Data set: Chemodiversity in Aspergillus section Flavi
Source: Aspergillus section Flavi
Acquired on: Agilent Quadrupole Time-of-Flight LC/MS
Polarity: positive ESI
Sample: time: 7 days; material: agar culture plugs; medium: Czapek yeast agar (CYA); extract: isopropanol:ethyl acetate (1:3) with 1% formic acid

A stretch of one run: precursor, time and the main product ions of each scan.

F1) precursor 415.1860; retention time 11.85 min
'398.1802': 20 | '397.1758': 477 | '383.1612': 150 | '379.1654': 20 | '365.1497': 228 | '355.1654': 31 | '347.1388': 52 | '337.1539': 68 | '236.1037': 21 | '226.1222': 51 | '185.0828': 30 | '184.0756': 417 | '182.0811': 999 | '98.0601': 24

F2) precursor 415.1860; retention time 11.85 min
'226.1219': 36 | '216.1031': 69 | '201.0769': 51 | '198.1277': 29 | '196.0752': 29 | '184.0756': 999 | '183.0659': 29 | '182.0810': 114 | '174.0890': 37 | '164.0699': 56 | '160.0755': 41 | '156.0799': 34 | '140.0700': 192 | '136.0760': 42 | '125.0229': 118 | '98.0595': 119 | '72.0807': 33 | '70.0649': 48

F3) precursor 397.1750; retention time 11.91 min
'397.1756': 403 | '379.1694': 66 | '376.9429': 107 | '365.1526': 202 | '230.1616': 80 | '226.1217': 117 | '225.1126': 128 | '216.1006': 139 | '203.9138': 56 | '190.0855': 42 | '185.0783': 35 | '184.0756': 704 | '182.0805': 999 | '181.9162': 32 | '160.0770': 139 | '125.9843': 139 | '119.0871': 100 | '109.0999': 111

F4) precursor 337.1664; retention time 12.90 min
'337.1638': 74 | '247.0951': 98 | '225.0412': 134 | '223.0233': 72 | '211.0249': 83 | '199.0253': 238 | '196.1113': 142 | '195.0669': 77 | '193.0506': 68 | '185.0114': 168 | '182.9958': 141 | '170.9946': 999 | '169.0157': 74 | '167.0343': 75 | '165.0185': 94 | '156.9785': 234 | '153.0201': 95 | '60.0432': 78

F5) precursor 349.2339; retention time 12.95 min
'349.2345': 999 | '347.1883': 72 | '314.1768': 123 | '304.1101': 175 | '303.2136': 167 | '291.1560': 91 | '281.1336': 254 | '249.1423': 107 | '235.1317': 872 | '232.0568': 221 | '221.0770': 35 | '209.1165': 212 | '195.0995': 207 | '155.1340': 78 | '123.0747': 54 | '59.0598': 165

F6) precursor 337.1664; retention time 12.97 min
'237.0407': 426 | '225.0425': 585 | '211.0229': 483 | '196.1120': 903 | '195.0662': 387 | '194.0969': 492 | '193.0494': 683 | '185.0090': 508 | '182.0805': 999 | '181.0509': 757 | '179.0362': 501 | '170.9945': 645 | '165.0214': 991 | '156.9776': 459 | '153.0198': 489 | '139.0036': 731 | '98.9725': 554 | '84.9574': 415

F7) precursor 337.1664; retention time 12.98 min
'196.1099': 304 | '182.0802': 383 | '169.0769': 227 | '163.0040': 299 | '155.0301': 203 | '154.0651': 206 | '148.9886': 778 | '140.9955': 290 | '139.0056': 777 | '138.9660': 255 | '136.9888': 572 | '128.9837': 406 | '124.9887': 999 | '122.9730': 822 | '116.9475': 341 | '112.9881': 639 | '70.0645': 682 | '41.0373': 208

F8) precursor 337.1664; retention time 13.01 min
'337.1708': 75 | '293.1698': 66 | '266.1268': 65 | '239.0572': 177 | '235.0956': 57 | '211.0267': 298 | '208.0735': 90 | '197.0094': 163 | '196.1105': 999 | '185.0076': 380 | '182.0794': 126 | '170.9926': 206 | '165.0179': 82 | '156.9808': 120 | '153.0217': 187 | '151.0071': 147 | '148.9899': 245 | '139.0054': 56

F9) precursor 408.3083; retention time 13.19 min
'266.1731': 309 | '250.1772': 694 | '248.1615': 62 | '221.1749': 133 | '206.1504': 87 | '192.1344': 98 | '178.1200': 188 | '164.1048': 145 | '151.0974': 50 | '150.0884': 127 | '137.0811': 48 | '136.0725': 118 | '123.0647': 50 | '122.0566': 88 | '108.0415': 63 | '95.0335': 32 | '94.0260': 349 | '81.0179': 999

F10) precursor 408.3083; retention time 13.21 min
'406.2916': 182 | '362.3023': 162 | '266.1726': 392 | '250.1776': 999 | '249.1699': 39 | '248.1616': 76 | '222.1816': 61 | '221.1750': 968 | '220.1672': 74 | '206.1511': 112 | '192.1333': 33 | '178.1200': 49 | '164.1047': 44 | '151.0970': 39 | '150.0891': 54 | '95.0341': 50 | '94.0266': 86 | '81.0179': 494

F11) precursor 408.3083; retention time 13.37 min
'251.0461': 31 | '250.1779': 372 | '248.1620': 124 | '221.1746': 71 | '220.1678': 55 | '206.1507': 79 | '192.1362': 104 | '179.1264': 41 | '178.1184': 64 | '164.1037': 261 | '150.0894': 41 | '137.0816': 33 | '136.0742': 68 | '123.0649': 140 | '122.0563': 82 | '108.0418': 45 | '94.0259': 310 | '81.0184': 999

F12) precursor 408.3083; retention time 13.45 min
'380.3315': 70 | '362.3054': 85 | '327.2244': 51 | '326.2018': 62 | '321.2080': 230 | '294.1670': 87 | '266.1725': 194 | '250.1774': 776 | '222.1780': 104 | '222.1422': 60 | '221.1749': 999 | '206.1502': 56 | '206.1127': 99 | '195.1233': 65 | '164.1047': 87 | '150.0890': 97 | '109.0487': 60 | '81.0187': 389

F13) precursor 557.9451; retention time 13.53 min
'557.9443': 375 | '379.2930': 139 | '378.8456': 20 | '378.7914': 397 | '378.2893': 999

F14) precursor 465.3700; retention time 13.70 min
'371.2874': 47 | '371.2006': 999 | '303.1823': 266 | '250.0367': 76 | '175.1447': 757 | '83.0853': 669

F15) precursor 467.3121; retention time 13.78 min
'123.0397': 288 | '67.0514': 135 | '59.0887': 102 | '59.0599': 999 | '57.0683': 796

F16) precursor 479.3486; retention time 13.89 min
'479.3495': 999 | '477.2924': 63 | '477.2092': 16 | '461.3330': 117 | '439.1539': 28 | '438.7123': 63 | '438.3071': 97 | '411.1279': 34 | '349.3422': 16 | '322.9657': 31 | '218.1294': 116 | '135.0386': 34

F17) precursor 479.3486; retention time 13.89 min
'479.3422': 999 | '461.3398': 87 | '448.9038': 89 | '419.2674': 39 | '377.2303': 170 | '310.6638': 55 | '293.2117': 124 | '245.9385': 25 | '233.8389': 57 | '209.1557': 46 | '111.1155': 206

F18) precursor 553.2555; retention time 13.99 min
'553.2575': 999 | '419.1841': 262 | '379.2060': 28 | '285.1090': 167 | '258.8778': 32 | '246.9588': 29 | '202.9226': 9 | '193.0961': 52 | '107.1252': 11 | '107.0838': 227 | '97.1009': 196

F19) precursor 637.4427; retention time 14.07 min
'637.4447': 999 | '619.4293': 58 | '619.3831': 30 | '463.2339': 73 | '381.2212': 83 | '343.2203': 32 | '341.1988': 27 | '325.1925': 55 | '319.2264': 103 | '318.2151': 180 | '317.2063': 264 | '275.1620': 108 | '261.1422': 390 | '207.0963': 87 | '205.0850': 130 | '90.9752': 123 | '80.0207': 34 | '59.0596': 70

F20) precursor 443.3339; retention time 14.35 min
'443.3344': 999 | '440.9449': 19 | '440.9075': 9 | '389.2815': 194 | '365.4050': 15 | '365.1487': 5 | '357.0706': 28 | '254.1130': 59 | '251.0528': 108 | '202.2596': 71 | '184.0758': 51 | '182.0854': 72 | '123.1140': 40 | '115.9628': 6 | '46.0647': 216 | '45.9008': 75

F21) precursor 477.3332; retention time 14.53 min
'477.3349': 999 | '204.9862': 575 | '82.0025': 427 | '45.0553': 52 | '45.0321': 889

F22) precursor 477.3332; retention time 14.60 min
'477.3303': 169 | '300.1265': 613 | '148.1102': 999 | '145.9846': 228 | '134.9976': 542 | '59.0593': 369

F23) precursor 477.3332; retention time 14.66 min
'477.3364': 999 | '410.7099': 365 | '135.0054': 597 | '101.0759': 22 | '55.0541': 716

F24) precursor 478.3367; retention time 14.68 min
'478.3370': 999 | '435.2751': 12 | '307.1851': 61 | '250.1846': 6 | '230.9877': 114 | '151.1111': 13 | '151.0728': 112

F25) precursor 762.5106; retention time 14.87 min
'762.5065': 999 | '760.6485': 6 | '758.7565': 7 | '758.3631': 7 | '720.4650': 11 | '719.4617': 151 | '622.4889': 7 | '621.4855': 138 | '575.5105': 12 | '485.3205': 10 | '475.5714': 21 | '468.3357': 8 | '335.2335': 5 | '164.0080': 145 | '153.1263': 20 | '142.1195': 12 | '120.9651': 13

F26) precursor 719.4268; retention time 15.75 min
'719.4340': 988 | '651.5768': 442 | '579.5168': 531 | '579.3899': 437 | '578.5222': 881 | '540.1216': 157 | '251.1196': 475 | '209.1127': 206 | '205.1698': 361 | '142.1310': 592 | '126.1320': 593 | '109.1018': 651 | '108.0881': 497 | '97.1008': 182 | '95.0836': 999 | '85.0655': 568 | '71.0862': 272 | '67.0525': 150

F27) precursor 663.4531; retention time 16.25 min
'551.3292': 69 | '496.2678': 47 | '495.2662': 999 | '440.2033': 25 | '439.2028': 409 | '383.1386': 111 | '327.0788': 23 | '57.0698': 65

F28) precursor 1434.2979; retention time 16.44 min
'1434.3041': 427 | '1425.8470': 20 | '1416.2119': 27 | '752.6981': 22 | '752.5089': 23 | '752.4506': 28 | '751.6619': 80 | '751.0330': 22 | '750.7601': 28 | '750.6595': 999 | '707.6276': 78 | '707.3130': 37 | '706.6319': 655 | '703.1731': 21

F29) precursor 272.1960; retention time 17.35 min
'272.1962': 999 | '185.1273': 253 | '128.1190': 18 | '128.1059': 112 | '88.0737': 103

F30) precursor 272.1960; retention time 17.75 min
'272.1958': 999 | '185.1258': 102 | '88.0760': 103

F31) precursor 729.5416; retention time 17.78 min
'729.5439': 932 | '695.5235': 202 | '499.2122': 352 | '449.2998': 314 | '433.3053': 671 | '428.8010': 133 | '428.2909': 999 | '357.2064': 576 | '319.2217': 460 | '247.1259': 467 | '246.1936': 154 | '233.1541': 322 | '202.2196': 83 | '190.1313': 628 | '133.0620': 588 | '131.0642': 70 | '131.0451': 467 | '123.0412': 86

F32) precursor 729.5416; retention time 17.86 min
'729.5413': 981 | '449.3066': 163 | '433.3093': 76 | '429.2963': 191 | '428.9170': 77 | '428.2897': 999 | '427.2790': 134 | '413.2702': 98 | '393.2154': 173 | '319.2229': 448 | '315.1883': 100 | '313.2120': 151 | '221.1140': 189 | '205.0798': 80 | '190.1338': 83 | '117.0710': 112 | '80.0230': 245 | '62.0599': 246

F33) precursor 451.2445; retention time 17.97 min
'135.1146': 999

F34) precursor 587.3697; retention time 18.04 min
'587.3630': 999 | '101.1212': 20 | '101.0695': 686 | '59.0601': 269

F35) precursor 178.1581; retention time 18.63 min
'178.1588': 999 | '163.1336': 100
